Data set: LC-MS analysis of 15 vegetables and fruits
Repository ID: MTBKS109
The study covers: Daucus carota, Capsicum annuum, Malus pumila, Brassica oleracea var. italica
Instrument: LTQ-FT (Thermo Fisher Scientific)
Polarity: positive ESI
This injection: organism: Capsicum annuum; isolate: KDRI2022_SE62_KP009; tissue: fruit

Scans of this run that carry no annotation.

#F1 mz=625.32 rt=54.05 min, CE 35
184.98, 27%;
223.04, 24%;
286.14, 36%;
297.02, 43%;
305.00, 21%;
307.36, 24%;
336.91, 26%;
349.37, 29%;
359.41, 20%;
363.11, 21%;
445.33, 33%;
461.22, 19%;
463.36, 63%;
485.32, 20%;
533.47, 27%;
535.82, 79%;
551.62, 56%;
564.46, 25%;
576.98, 79%;
581.55, 38%;
593.06, 26%;
607.41, 100%

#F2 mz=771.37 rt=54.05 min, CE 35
306.20, 3%;
450.29, 13%;
466.22, 5%;
468.27, 100%;
469.30, 15%;
752.41, 2%

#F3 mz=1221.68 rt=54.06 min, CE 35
454.06, 4%;
474.02, 9%;
632.04, 5%;
653.70, 3%;
665.49, 8%;
666.53, 4%;
758.05, 9%;
777.94, 5%;
846.36, 12%;
866.15, 4%;
878.10, 29%;
890.03, 13%;
916.97, 6%;
938.46, 3%;
958.12, 3%;
978.02, 18%;
978.86, 5%;
990.08, 62%;
1069.95, 5%;
1090.02, 100%;
1095.22, 3%;
1222.03, 53%

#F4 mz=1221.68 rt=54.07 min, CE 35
420.03, 3%;
468.17, 3%;
644.92, 9%;
666.23, 6%;
738.02, 3%;
766.14, 6%;
767.88, 6%;
858.11, 6%;
877.99, 13%;
879.24, 10%;
890.09, 16%;
891.07, 3%;
970.09, 19%;
978.16, 20%;
978.99, 5%;
990.07, 74%;
991.12, 8%;
1090.03, 100%;
1091.07, 27%;
1178.68, 3%;
1204.38, 4%;
1222.06, 100%

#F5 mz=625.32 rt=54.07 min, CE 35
208.23, 11%;
267.72, 8%;
286.95, 8%;
325.17, 9%;
360.09, 10%;
364.54, 10%;
406.76, 11%;
445.29, 8%;
446.13, 25%;
460.98, 15%;
464.32, 8%;
511.74, 100%;
512.41, 22%;
529.75, 52%;
535.80, 25%;
565.72, 33%;
572.33, 14%;
577.05, 9%;
590.50, 13%;
603.08, 41%;
608.35, 17%;
609.80, 32%

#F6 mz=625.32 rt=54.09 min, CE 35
200.82, 10%;
219.20, 12%;
244.81, 9%;
267.14, 15%;
283.31, 39%;
285.00, 11%;
287.38, 31%;
325.11, 18%;
327.21, 23%;
359.20, 14%;
361.23, 16%;
377.11, 16%;
427.28, 24%;
445.13, 34%;
462.22, 10%;
468.60, 17%;
498.24, 9%;
588.19, 9%;
589.10, 46%;
606.71, 100%;
607.44, 59%;
615.89, 28%

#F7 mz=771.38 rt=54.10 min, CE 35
306.20, 2%;
450.25, 13%;
466.19, 6%;
468.27, 100%;
469.36, 14%

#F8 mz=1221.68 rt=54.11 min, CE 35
442.93, 3%;
572.88, 5%;
643.01, 2%;
655.00, 2%;
766.21, 8%;
767.04, 4%;
778.04, 5%;
869.78, 2%;
878.02, 3%;
890.14, 9%;
890.79, 5%;
978.10, 7%;
986.07, 2%;
990.00, 40%;
1090.07, 100%;
1091.05, 7%;
1189.14, 5%;
1204.06, 3%;
1221.98, 47%

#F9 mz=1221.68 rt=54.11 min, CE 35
589.88, 4%;
666.45, 4%;
745.78, 4%;
765.97, 6%;
766.89, 5%;
777.91, 7%;
779.11, 5%;
878.06, 28%;
890.53, 8%;
970.82, 4%;
976.13, 6%;
978.14, 12%;
979.23, 4%;
989.98, 52%;
991.09, 18%;
1070.14, 6%;
1076.76, 4%;
1089.92, 100%;
1091.01, 17%;
1092.00, 4%;
1145.06, 3%;
1222.02, 100%

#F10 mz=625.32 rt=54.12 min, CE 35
261.96, 13%;
283.28, 35%;
305.52, 14%;
320.61, 31%;
362.22, 16%;
367.26, 17%;
417.27, 13%;
428.04, 26%;
428.77, 12%;
468.56, 23%;
470.71, 14%;
498.66, 19%;
511.63, 100%;
554.09, 12%;
565.95, 37%;
577.03, 25%;
582.29, 57%;
595.53, 23%;
601.26, 15%;
603.32, 39%;
608.13, 60%;
609.03, 21%

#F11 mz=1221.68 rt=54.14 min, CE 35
463.16, 5%;
633.98, 8%;
666.07, 2%;
757.05, 3%;
765.71, 4%;
767.22, 5%;
778.58, 4%;
877.97, 32%;
878.89, 16%;
890.05, 8%;
978.06, 25%;
979.10, 5%;
989.98, 82%;
1070.02, 6%;
1090.01, 100%;
1091.27, 2%;
1189.48, 3%

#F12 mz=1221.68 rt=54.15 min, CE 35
479.50, 2%;
555.07, 10%;
665.88, 8%;
766.35, 4%;
767.24, 7%;
775.36, 2%;
777.95, 6%;
847.01, 4%;
857.93, 5%;
877.95, 23%;
890.94, 5%;
898.02, 6%;
957.95, 7%;
977.84, 15%;
979.29, 10%;
990.12, 38%;
1070.09, 10%;
1090.07, 100%;
1091.07, 11%;
1172.73, 3%;
1178.67, 14%;
1221.99, 83%

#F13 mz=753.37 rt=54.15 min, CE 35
223.12, 17%;
253.19, 16%;
255.18, 18%;
281.20, 15%;
299.11, 26%;
325.14, 24%;
337.25, 15%;
373.40, 15%;
389.25, 16%;
391.15, 31%;
407.40, 17%;
409.23, 32%;
427.25, 44%;
445.23, 42%;
537.38, 25%;
555.34, 40%;
572.68, 16%;
573.45, 25%;
589.28, 27%;
591.37, 65%;
717.41, 18%;
735.34, 100%

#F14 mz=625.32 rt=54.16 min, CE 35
267.56, 11%;
316.03, 12%;
364.42, 15%;
425.77, 33%;
427.95, 19%;
430.28, 27%;
446.76, 12%;
486.31, 12%;
499.04, 17%;
521.15, 14%;
528.27, 20%;
530.01, 16%;
534.49, 12%;
537.24, 38%;
577.56, 47%;
580.45, 18%;
582.31, 29%;
583.68, 21%;
589.97, 12%;
590.65, 18%;
598.72, 42%;
608.20, 100%

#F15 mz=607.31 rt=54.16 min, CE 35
181.14, 10%;
225.12, 18%;
253.19, 44%;
269.34, 9%;
281.13, 39%;
283.28, 12%;
289.22, 10%;
297.18, 17%;
299.32, 46%;
315.08, 22%;
363.24, 22%;
381.19, 24%;
383.33, 10%;
391.18, 22%;
409.17, 35%;
427.23, 48%;
435.36, 10%;
445.37, 100%;
457.44, 10%;
571.35, 39%;
589.29, 98%;
597.81, 12%

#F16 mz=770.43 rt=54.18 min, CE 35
306.17, 2%;
450.22, 15%;
466.29, 7%;
468.23, 100%

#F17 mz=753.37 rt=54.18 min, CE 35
255.39, 25%;
280.97, 19%;
299.19, 40%;
365.26, 17%;
371.19, 24%;
391.27, 27%;
409.49, 17%;
427.40, 52%;
442.98, 16%;
445.13, 38%;
511.28, 34%;
537.22, 39%;
555.45, 32%;
573.22, 21%;
589.19, 26%;
591.26, 36%;
607.26, 22%;
690.24, 16%;
709.29, 19%;
717.17, 40%;
734.36, 15%;
735.29, 100%

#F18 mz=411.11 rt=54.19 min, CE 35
145.12, 10%;
163.16, 12%;
184.20, 11%;
199.18, 13%;
201.25, 10%;
212.14, 9%;
218.24, 9%;
257.19, 17%;
261.20, 10%;
269.22, 13%;
283.15, 20%;
297.32, 12%;
317.36, 13%;
338.68, 14%;
352.59, 12%;
353.41, 14%;
357.10, 9%;
364.49, 13%;
367.39, 13%;
382.39, 18%;
392.41, 72%;
393.27, 100%

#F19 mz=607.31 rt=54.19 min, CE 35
185.15, 10%;
233.09, 10%;
253.30, 16%;
275.60, 11%;
278.86, 13%;
281.10, 17%;
283.13, 8%;
299.15, 12%;
315.16, 9%;
363.22, 18%;
373.43, 9%;
380.42, 12%;
381.16, 12%;
383.40, 14%;
409.24, 18%;
427.26, 17%;
443.37, 8%;
445.20, 43%;
459.32, 12%;
535.32, 12%;
571.33, 13%;
589.39, 100%

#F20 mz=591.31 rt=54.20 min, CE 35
186.94, 24%;
189.12, 19%;
224.98, 33%;
227.09, 40%;
253.13, 45%;
281.20, 38%;
283.34, 63%;
291.15, 23%;
293.17, 20%;
305.11, 22%;
353.31, 21%;
365.26, 54%;
366.93, 19%;
393.33, 31%;
409.25, 37%;
411.27, 49%;
429.31, 29%;
437.21, 20%;
445.15, 23%;
517.80, 19%;
555.11, 49%;
573.38, 100%

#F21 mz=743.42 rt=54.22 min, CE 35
250.25, 20%;
255.07, 35%;
259.33, 28%;
270.22, 33%;
318.28, 27%;
357.99, 22%;
384.32, 20%;
415.27, 16%;
432.50, 18%;
483.32, 27%;
490.08, 20%;
509.43, 32%;
521.25, 29%;
563.43, 15%;
564.31, 36%;
579.29, 15%;
580.38, 18%;
597.50, 17%;
689.48, 40%;
695.48, 25%;
699.23, 26%;
725.23, 100%

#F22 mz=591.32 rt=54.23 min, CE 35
183.04, 12%;
201.14, 15%;
253.20, 28%;
255.22, 15%;
281.18, 14%;
282.82, 17%;
283.43, 19%;
347.27, 27%;
365.39, 51%;
391.44, 12%;
393.25, 38%;
409.29, 18%;
411.16, 34%;
429.20, 31%;
445.39, 14%;
481.05, 19%;
517.42, 13%;
529.49, 14%;
537.39, 19%;
555.27, 47%;
564.09, 16%;
573.35, 100%

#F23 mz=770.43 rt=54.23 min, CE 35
306.13, 2%;
450.26, 13%;
466.34, 5%;
468.26, 100%;
752.51, 2%

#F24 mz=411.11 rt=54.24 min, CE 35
211.16, 5%;
221.22, 5%;
223.25, 7%;
228.24, 5%;
231.07, 8%;
251.28, 12%;
252.96, 5%;
261.21, 6%;
275.75, 5%;
277.28, 5%;
297.14, 9%;
307.09, 5%;
311.21, 5%;
313.43, 5%;
337.30, 6%;
347.37, 10%;
374.95, 6%;
382.64, 7%;
383.38, 6%;
392.29, 27%;
393.24, 100%;
400.96, 6%

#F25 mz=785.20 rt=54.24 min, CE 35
356.98, 7%;
393.41, 8%;
424.99, 13%;
463.20, 9%;
480.88, 7%;
540.05, 10%;
548.45, 8%;
569.11, 10%;
604.67, 28%;
621.23, 7%;
622.14, 8%;
665.13, 7%;
703.26, 8%;
710.85, 11%;
712.97, 33%;
731.08, 37%;
741.34, 48%;
748.39, 33%;
749.22, 31%;
753.69, 18%;
766.43, 37%;
767.27, 100%

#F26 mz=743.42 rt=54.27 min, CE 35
253.00, 40%;
267.80, 22%;
291.28, 51%;
298.07, 24%;
312.94, 26%;
315.31, 24%;
417.40, 30%;
454.30, 33%;
495.31, 22%;
543.55, 49%;
561.41, 32%;
563.16, 72%;
564.33, 30%;
567.04, 23%;
596.44, 100%;
619.74, 29%;
676.65, 41%;
681.18, 40%;
689.00, 51%;
707.36, 46%;
724.76, 57%;
725.68, 40%

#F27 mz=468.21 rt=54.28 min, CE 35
144.08, 7%;
246.11, 2%;
270.18, 8%;
288.27, 5%;
306.24, 14%;
414.28, 9%;
432.19, 23%;
450.23, 100%

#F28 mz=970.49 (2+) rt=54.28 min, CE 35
753.55, 73%;
911.45, 46%;
954.68, 100%

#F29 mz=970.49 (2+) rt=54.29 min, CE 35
812.36, 24%;
952.79, 15%;
1072.43, 100%

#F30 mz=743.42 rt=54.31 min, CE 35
215.01, 34%;
232.93, 23%;
269.60, 67%;
271.27, 42%;
272.49, 34%;
315.86, 37%;
388.09, 34%;
414.02, 46%;
465.11, 30%;
468.28, 56%;
537.24, 34%;
562.66, 23%;
563.45, 29%;
581.12, 41%;
597.24, 80%;
623.29, 66%;
680.96, 27%;
684.94, 45%;
699.44, 44%;
725.30, 98%;
725.92, 68%;
731.93, 100%

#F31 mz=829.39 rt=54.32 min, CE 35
248.21, 2%;
250.13, 100%;
264.99, 7%;
282.21, 3%;
293.14, 36%;
309.09, 4%;
310.23, 6%;
338.15, 9%;
355.39, 12%;
356.26, 41%;
429.25, 3%;
446.05, 3%;
474.18, 65%;
483.37, 2%;
723.43, 95%;
767.46, 3%;
811.45, 35%

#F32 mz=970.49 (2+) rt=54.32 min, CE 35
355.20, 100%;
480.47, 48%;
484.35, 94%;
813.18, 64%;
952.88, 34%

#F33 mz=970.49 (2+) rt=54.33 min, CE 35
569.51, 32%;
797.55, 100%;
836.73, 56%;
874.37, 54%

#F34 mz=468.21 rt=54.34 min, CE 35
144.08, 6%;
270.12, 7%;
288.13, 5%;
306.20, 11%;
414.23, 10%;
432.24, 22%;
450.24, 100%

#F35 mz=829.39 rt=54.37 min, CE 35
250.12, 100%;
265.08, 6%;
293.13, 33%;
309.16, 3%;
310.26, 7%;
329.23, 3%;
338.20, 10%;
355.15, 5%;
356.14, 31%;
429.33, 3%;
439.39, 2%;
446.19, 2%;
474.15, 54%;
483.31, 4%;
619.27, 2%;
723.32, 86%;
767.37, 4%;
811.30, 20%

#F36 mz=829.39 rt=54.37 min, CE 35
250.13, 100%;
251.09, 9%;
265.08, 6%;
293.08, 33%;
294.09, 5%;
309.33, 4%;
310.25, 6%;
338.14, 10%;
355.23, 8%;
356.17, 35%;
357.17, 8%;
439.34, 2%;
457.05, 3%;
474.15, 62%;
475.21, 14%;
483.26, 3%;
723.32, 65%;
724.47, 26%;
811.34, 21%;
812.51, 11%

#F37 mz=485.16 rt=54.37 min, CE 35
144.90, 15%;
177.02, 100%;
201.17, 2%;
204.92, 7%;
215.09, 3%;
231.05, 10%;
237.00, 2%;
243.12, 28%;
247.25, 3%;
255.27, 4%;
261.21, 4%;
269.04, 5%;
287.04, 66%;
303.07, 2%;
305.08, 60%;
339.19, 3%;
359.39, 3%;
391.99, 4%;
431.31, 13%;
449.10, 20%;
466.37, 13%;
467.31, 8%

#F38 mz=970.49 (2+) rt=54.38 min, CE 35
910.66, 100%

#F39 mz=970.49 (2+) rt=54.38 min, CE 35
911.41, 100%

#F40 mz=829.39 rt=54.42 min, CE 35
250.11, 100%;
264.96, 5%;
293.07, 32%;
309.21, 4%;
310.13, 7%;
338.17, 11%;
355.00, 5%;
356.17, 40%;
439.33, 3%;
457.26, 2%;
474.16, 59%;
483.20, 4%;
723.41, 89%;
767.44, 4%;
811.36, 29%

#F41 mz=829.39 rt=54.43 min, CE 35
250.12, 100%;
251.21, 13%;
265.00, 9%;
293.07, 33%;
294.12, 4%;
309.15, 3%;
310.20, 8%;
338.18, 8%;
339.19, 2%;
355.07, 7%;
356.10, 45%;
357.24, 6%;
439.40, 2%;
474.15, 69%;
475.20, 15%;
483.29, 3%;
723.36, 66%;
724.35, 30%;
811.38, 21%;
812.42, 12%

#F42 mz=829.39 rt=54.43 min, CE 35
250.13, 100%;
251.21, 47%;
265.03, 8%;
266.08, 4%;
293.09, 30%;
294.09, 17%;
310.17, 7%;
311.17, 5%;
338.21, 12%;
339.19, 8%;
355.34, 4%;
356.15, 32%;
357.13, 28%;
457.05, 5%;
474.17, 44%;
475.12, 50%;
476.16, 7%;
723.34, 18%;
724.34, 85%;
725.46, 26%;
812.36, 31%;
813.36, 8%

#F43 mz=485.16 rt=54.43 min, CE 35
144.92, 13%;
176.93, 100%;
190.92, 4%;
194.96, 3%;
205.03, 7%;
207.13, 6%;
231.14, 9%;
236.20, 3%;
237.07, 4%;
243.13, 29%;
255.05, 5%;
260.96, 8%;
269.23, 5%;
287.03, 50%;
305.00, 82%;
323.02, 5%;
431.10, 5%;
447.30, 3%;
448.66, 6%;
449.30, 9%;
466.76, 8%;
467.50, 6%

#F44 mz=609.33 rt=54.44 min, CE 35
183.12, 55%;
188.89, 19%;
206.75, 32%;
217.17, 22%;
255.66, 30%;
273.15, 44%;
275.16, 100%;
375.19, 22%;
483.49, 24%;
501.46, 30%;
550.92, 99%;
573.73, 13%;
581.17, 78%

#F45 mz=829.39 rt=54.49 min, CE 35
250.10, 100%;
251.20, 15%;
265.12, 10%;
293.07, 35%;
294.15, 4%;
309.17, 6%;
310.23, 10%;
311.35, 3%;
338.10, 9%;
339.22, 3%;
355.16, 7%;
356.14, 47%;
357.10, 9%;
439.38, 4%;
446.36, 2%;
474.17, 71%;
475.23, 14%;
723.35, 65%;
724.34, 26%;
767.45, 2%;
811.44, 22%;
812.52, 10%

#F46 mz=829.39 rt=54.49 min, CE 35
250.12, 100%;
251.13, 50%;
265.10, 6%;
265.96, 5%;
293.08, 33%;
294.08, 25%;
310.17, 10%;
311.24, 6%;
338.21, 8%;
339.16, 10%;
355.26, 8%;
356.11, 38%;
357.14, 34%;
474.14, 41%;
475.16, 59%;
476.15, 11%;
723.33, 13%;
724.37, 85%;
725.47, 34%;
768.44, 5%;
812.33, 29%;
813.47, 16%

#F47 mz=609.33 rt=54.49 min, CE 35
198.13, 23%;
219.44, 38%;
227.18, 32%;
283.41, 82%;
310.00, 32%;
336.89, 37%;
487.33, 27%;
543.29, 45%;
565.23, 75%;
577.54, 41%;
581.15, 55%;
590.55, 48%;
591.16, 100%

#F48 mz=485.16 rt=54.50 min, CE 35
144.99, 8%;
176.99, 100%;
204.98, 7%;
206.98, 2%;
211.04, 2%;
231.18, 3%;
236.73, 2%;
243.07, 28%;
255.06, 5%;
259.23, 3%;
261.11, 9%;
269.12, 6%;
273.07, 3%;
287.11, 58%;
304.98, 60%;
323.28, 3%;
339.16, 2%;
431.08, 10%;
449.04, 19%;
466.54, 9%;
467.21, 12%;
468.35, 2%

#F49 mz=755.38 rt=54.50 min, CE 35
255.11, 23%;
271.49, 79%;
283.19, 46%;
287.21, 48%;
293.20, 15%;
305.00, 99%;
319.13, 26%;
414.89, 62%;
467.32, 92%;
505.79, 100%;
554.68, 94%;
573.70, 31%;
575.69, 44%;
713.49, 30%;
737.35, 25%

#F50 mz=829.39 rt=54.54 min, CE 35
250.12, 100%;
251.12, 39%;
252.15, 4%;
264.96, 6%;
266.13, 4%;
293.09, 24%;
294.14, 17%;
310.13, 8%;
311.12, 6%;
338.11, 10%;
339.23, 9%;
356.15, 39%;
357.11, 20%;
474.16, 38%;
475.18, 54%;
476.11, 8%;
484.25, 4%;
723.33, 13%;
724.38, 80%;
725.33, 28%;
812.36, 35%;
813.47, 9%

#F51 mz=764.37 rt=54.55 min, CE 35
301.30, 100%;
356.97, 96%;
375.09, 62%;
618.45, 77%;
648.41, 55%

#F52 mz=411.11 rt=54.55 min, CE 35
156.99, 7%;
211.60, 7%;
213.09, 17%;
219.10, 7%;
227.08, 15%;
230.77, 13%;
234.84, 10%;
237.12, 13%;
252.90, 10%;
257.48, 7%;
281.26, 21%;
283.17, 9%;
287.35, 9%;
297.24, 32%;
307.21, 9%;
333.20, 7%;
335.37, 7%;
337.18, 8%;
365.22, 11%;
383.38, 15%;
392.33, 22%;
393.23, 100%

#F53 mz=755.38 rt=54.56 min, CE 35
227.10, 16%;
271.30, 27%;
306.26, 14%;
325.42, 11%;
363.00, 32%;
389.35, 9%;
391.64, 76%;
407.35, 12%;
416.13, 20%;
429.34, 9%;
444.19, 27%;
456.08, 25%;
467.25, 56%;
491.61, 36%;
505.53, 52%;
593.83, 8%;
602.48, 26%;
604.47, 16%;
661.00, 13%;
689.46, 68%;
727.41, 47%;
737.26, 100%

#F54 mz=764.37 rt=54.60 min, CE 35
220.65, 100%;
230.73, 30%;
255.33, 10%;
287.05, 30%;
299.05, 28%;
301.17, 54%;
410.86, 27%;
494.34, 66%;
531.47, 53%;
549.30, 23%;
563.69, 45%;
565.11, 35%;
601.44, 67%;
640.54, 43%;
642.19, 26%;
644.42, 35%;
732.59, 13%;
736.02, 13%;
743.01, 19%;
745.75, 29%;
746.49, 12%

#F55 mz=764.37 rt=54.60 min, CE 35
269.22, 25%;
307.18, 29%;
551.71, 33%;
561.21, 100%;
619.24, 57%;
685.03, 40%;
728.32, 58%;
747.50, 61%;
764.35, 18%

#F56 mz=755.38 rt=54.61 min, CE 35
229.01, 12%;
271.22, 12%;
277.23, 19%;
283.37, 11%;
291.05, 12%;
363.32, 31%;
401.38, 12%;
445.37, 27%;
477.23, 49%;
517.68, 24%;
531.31, 8%;
539.88, 7%;
553.44, 9%;
568.43, 19%;
572.13, 47%;
590.23, 10%;
591.19, 6%;
671.19, 12%;
694.78, 7%;
713.42, 12%;
737.35, 100%

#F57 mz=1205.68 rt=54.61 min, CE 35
581.32, 100%;
694.56, 66%;
1146.30, 22%;
1186.25, 88%;
1187.66, 27%;
1205.52, 28%

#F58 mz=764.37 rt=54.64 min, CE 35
230.89, 39%;
248.95, 32%;
255.26, 12%;
283.20, 12%;
301.11, 67%;
319.10, 27%;
357.03, 8%;
374.91, 20%;
392.93, 70%;
409.31, 20%;
410.83, 65%;
427.28, 10%;
445.36, 13%;
453.03, 9%;
495.21, 12%;
513.15, 62%;
531.03, 100%;
549.13, 29%;
657.19, 17%;
674.92, 10%;
693.08, 18%;
711.09, 9%

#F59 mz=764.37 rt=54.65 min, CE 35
214.99, 11%;
288.15, 17%;
301.28, 48%;
335.05, 12%;
392.61, 14%;
393.51, 29%;
457.21, 27%;
460.84, 100%;
495.23, 49%;
513.30, 21%;
549.31, 49%;
642.34, 13%;
650.77, 58%;
703.05, 25%;
743.54, 21%;
747.60, 47%

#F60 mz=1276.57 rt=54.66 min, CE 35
376.18, 4%;
412.35, 4%;
430.43, 4%;
472.20, 18%;
498.17, 9%;
516.13, 100%;
534.13, 39%;
556.73, 8%;
636.23, 6%;
679.90, 12%;
870.47, 2%;
966.57, 3%;
1232.37, 12%;
1257.41, 4%;
1258.30, 6%

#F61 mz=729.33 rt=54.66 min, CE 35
229.19, 27%;
279.07, 26%;
282.35, 32%;
297.31, 33%;
303.15, 24%;
429.96, 28%;
458.52, 28%;
473.18, 96%;
481.22, 32%;
506.98, 63%;
525.31, 35%;
525.97, 58%;
553.30, 82%;
574.47, 47%;
601.49, 70%;
683.41, 58%;
684.36, 57%;
690.96, 58%;
692.68, 72%;
699.88, 100%;
710.23, 36%;
711.20, 28%

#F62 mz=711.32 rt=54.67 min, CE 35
241.13, 26%;
265.32, 13%;
287.35, 11%;
307.19, 13%;
325.16, 23%;
334.77, 14%;
391.64, 10%;
392.28, 19%;
407.15, 10%;
444.96, 31%;
458.30, 10%;
513.30, 18%;
528.97, 11%;
531.21, 24%;
548.21, 16%;
549.19, 39%;
620.97, 12%;
661.47, 10%;
666.92, 12%;
691.40, 72%;
692.48, 33%;
693.32, 100%

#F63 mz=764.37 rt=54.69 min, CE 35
230.69, 40%;
248.78, 34%;
335.35, 44%;
410.63, 29%;
412.09, 21%;
439.30, 59%;
503.44, 44%;
513.61, 35%;
532.41, 19%;
537.96, 32%;
568.43, 29%;
613.38, 73%;
619.66, 52%;
706.47, 94%;
733.07, 100%;
747.51, 38%
